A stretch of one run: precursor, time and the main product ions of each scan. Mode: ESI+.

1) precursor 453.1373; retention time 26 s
127.0388[100%]
145.0484[16%]
182.0345[16%]
191.0390[31%]
200.0440[41%]
219.0176[12%]
273.0589[23%]
279.0406[12%]
281.0699[27%]
372.1572[14%]

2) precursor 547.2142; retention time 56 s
146.0603[9%]
188.0706[100%]
189.0733[15%]
205.0977[25%]

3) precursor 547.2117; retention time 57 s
146.0593[11%]
171.1111[8%]
188.0704[100%]
189.0722[13%]
205.0968[38%]
231.0969[7%]
345.1279[4%]

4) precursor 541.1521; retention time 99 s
347.0975[15%]
541.1535[100%]

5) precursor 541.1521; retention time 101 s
347.0928[18%]
348.1079[4%]
541.1528[100%]

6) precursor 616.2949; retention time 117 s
120.0808[24%]
231.1111[23%]
249.1248[41%]
393.9731[28%]
421.2163[35%]
455.9851[26%]
475.9925[27%]
477.9921[49%]
540.0089[100%]
558.0135[53%]

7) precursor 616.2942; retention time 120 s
120.0798[26%]
226.1186[26%]
231.1117[26%]
249.1226[97%]
421.2177[55%]
421.7196[42%]
477.9907[33%]
488.2532[31%]
540.0080[100%]
558.0196[26%]

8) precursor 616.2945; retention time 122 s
231.1127[38%]
249.1226[100%]
360.2013[32%]
421.2166[31%]
421.7226[32%]
475.9927[30%]
477.9839[36%]
488.2532[32%]
540.0083[80%]
558.0202[28%]

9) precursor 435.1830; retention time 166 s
140.0676[10%]
435.1839[100%]

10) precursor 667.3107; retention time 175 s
126.0546[43%]
138.0547[100%]
139.0580[6%]
144.0645[33%]
168.0658[49%]
169.0676[6%]
186.0765[35%]
204.0854[63%]
301.1422[6%]
622.0291[12%]

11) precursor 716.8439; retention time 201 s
110.0716[60%]
147.0775[11%]
564.7616[12%]
573.2733[42%]
573.7714[21%]
574.2701[11%]
587.2695[35%]
587.7710[20%]
588.2706[10%]
716.8464[100%]

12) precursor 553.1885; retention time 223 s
347.0950[13%]
553.1890[100%]

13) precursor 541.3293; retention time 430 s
104.1075[51%]
146.9821[10%]
184.0720[6%]
339.2903[20%]
475.2113[6%]
485.2641[100%]
486.2640[17%]
504.3453[13%]
511.7934[6%]
541.3289[6%]

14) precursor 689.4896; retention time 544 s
306.2782[12%]
307.2801[7%]
337.2718[5%]
353.2308[16%]
354.2311[7%]
409.2634[4%]
686.4667[5%]
687.4796[14%]
689.4950[100%]

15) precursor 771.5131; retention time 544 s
184.0725[46%]
337.2724[100%]
338.2795[20%]
339.2848[5%]
599.5032[8%]

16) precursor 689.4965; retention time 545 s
306.2794[11%]
307.2820[3%]
337.2728[4%]
353.2299[21%]
354.2322[2%]
409.2563[8%]
410.2538[2%]
686.4656[4%]
687.4769[8%]
689.4951[100%]

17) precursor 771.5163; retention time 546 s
184.0732[60%]
337.2744[100%]
338.2758[22%]
597.4899[5%]

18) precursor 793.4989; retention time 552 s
184.0716[90%]
185.0774[9%]
195.0027[6%]
337.2746[40%]
378.2093[8%]
439.2229[21%]
457.2321[100%]
458.2371[22%]
599.5041[7%]
793.4962[72%]

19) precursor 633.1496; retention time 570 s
223.0629[8%]
225.0650[5%]
285.0115[5%]
299.0574[5%]
300.0630[5%]
301.0579[7%]
355.0709[10%]
357.0672[17%]
358.0696[7%]
633.1516[100%]

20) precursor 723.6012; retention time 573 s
720.4758[1%]
723.6012[100%]

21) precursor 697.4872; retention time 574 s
131.0853[5%]
355.2988[8%]
384.3265[100%]
385.3286[11%]
401.3528[44%]
402.3553[5%]
599.5043[5%]
665.5977[25%]
666.6003[4%]

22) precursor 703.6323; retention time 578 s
184.0734[15%]
355.2977[6%]
384.3261[43%]
385.3293[19%]
401.3502[17%]
402.3533[7%]
665.5943[8%]
666.6013[5%]
682.5982[7%]
703.6337[100%]

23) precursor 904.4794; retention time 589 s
268.0576[5%]
303.9889[5%]
305.9808[100%]
306.9811[20%]
307.9760[5%]
599.5030[5%]
603.5339[75%]
604.5387[29%]
901.6119[7%]
904.4749[57%]

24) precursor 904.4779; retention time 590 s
188.0912[6%]
220.0368[8%]
303.9887[7%]
304.0788[5%]
305.9796[100%]
306.9811[15%]
599.5041[6%]
603.5338[74%]
604.5385[32%]
904.4728[56%]

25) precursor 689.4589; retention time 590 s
211.0940[5%]
351.2129[4%]
407.1999[9%]
531.3628[6%]
687.4763[18%]
689.4632[100%]

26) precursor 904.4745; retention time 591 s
188.0921[4%]
220.0358[5%]
303.9913[4%]
305.9797[100%]
306.9827[16%]
603.5347[77%]
604.5375[28%]
605.5431[7%]
901.6005[4%]
904.4738[59%]

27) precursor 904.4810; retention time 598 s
104.1100[5%]
303.9867[6%]
304.0770[4%]
305.9801[100%]
306.9799[16%]
307.9808[6%]
599.5020[4%]
603.5339[58%]
604.5383[26%]
904.4763[53%]

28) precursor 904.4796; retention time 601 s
188.0928[4%]
305.9797[100%]
306.9813[11%]
603.5352[35%]
604.5395[12%]
605.5391[4%]
822.5569[4%]
904.4764[59%]

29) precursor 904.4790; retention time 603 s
303.9863[6%]
305.9794[100%]
306.9780[13%]
307.9859[4%]
603.5338[27%]
604.5356[9%]
904.4789[50%]

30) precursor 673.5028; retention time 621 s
319.2218[6%]
335.2193[5%]
337.2321[5%]
339.2976[6%]
391.2374[9%]
393.2560[6%]
573.4939[11%]
671.4890[5%]
673.5003[100%]

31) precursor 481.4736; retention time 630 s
225.2341[12%]
226.2149[83%]
227.2201[23%]
243.2439[13%]
281.2948[10%]
282.2793[100%]
283.2820[21%]
299.3059[14%]
310.3102[20%]
311.3131[10%]

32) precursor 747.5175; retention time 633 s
184.0724[46%]
313.2738[100%]
314.2775[18%]
337.2735[62%]
338.2778[21%]
573.4874[27%]
574.4934[12%]
575.5023[7%]
603.5274[7%]
744.5508[6%]

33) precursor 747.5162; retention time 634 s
121.1025[5%]
184.0724[33%]
313.2734[95%]
314.2760[25%]
337.2733[100%]
338.2752[20%]
339.2830[6%]
573.4902[19%]
574.4913[9%]
575.5002[7%]

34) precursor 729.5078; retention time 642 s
121.0998[5%]
184.0710[9%]
313.2744[100%]
314.2772[32%]
315.2801[6%]
337.2729[95%]
338.2763[22%]
711.4964[16%]
712.5021[6%]

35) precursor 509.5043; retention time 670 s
226.2173[21%]
253.2631[12%]
254.2465[98%]
255.2513[13%]
271.2755[12%]
281.2956[10%]
282.2788[100%]
283.2827[15%]
299.3058[11%]
310.3092[27%]

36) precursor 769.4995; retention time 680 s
195.0012[12%]
313.2771[16%]
337.2737[18%]
415.2212[10%]
433.2305[52%]
434.2399[15%]
439.2235[12%]
457.2326[59%]
458.2374[9%]
769.4977[100%]

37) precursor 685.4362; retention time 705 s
685.4359[100%]

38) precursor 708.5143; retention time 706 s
495.2675[69%]
496.2706[19%]
551.3274[71%]
552.3298[29%]
553.3320[6%]
607.3913[100%]
608.3970[35%]
663.4498[70%]
664.4549[21%]
665.4620[6%]

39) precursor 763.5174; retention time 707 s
101.0714[100%]
102.0744[8%]
437.2094[11%]
457.2324[6%]
459.2485[5%]
760.4891[23%]
761.4863[11%]

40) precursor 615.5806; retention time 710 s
615.5810[100%]

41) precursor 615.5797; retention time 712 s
365.1043[1%]
615.5804[100%]

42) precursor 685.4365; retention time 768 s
685.4359[100%]

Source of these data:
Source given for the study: food metagenome
Instrument: maXis
Material: Milk_almond_flavored
Method: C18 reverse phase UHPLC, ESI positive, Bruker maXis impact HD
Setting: solid material, frozen
Food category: food_source_plant
Extract: ethanol-water (19:1)
Title: GFOP - Food - Beverage - Data set 1
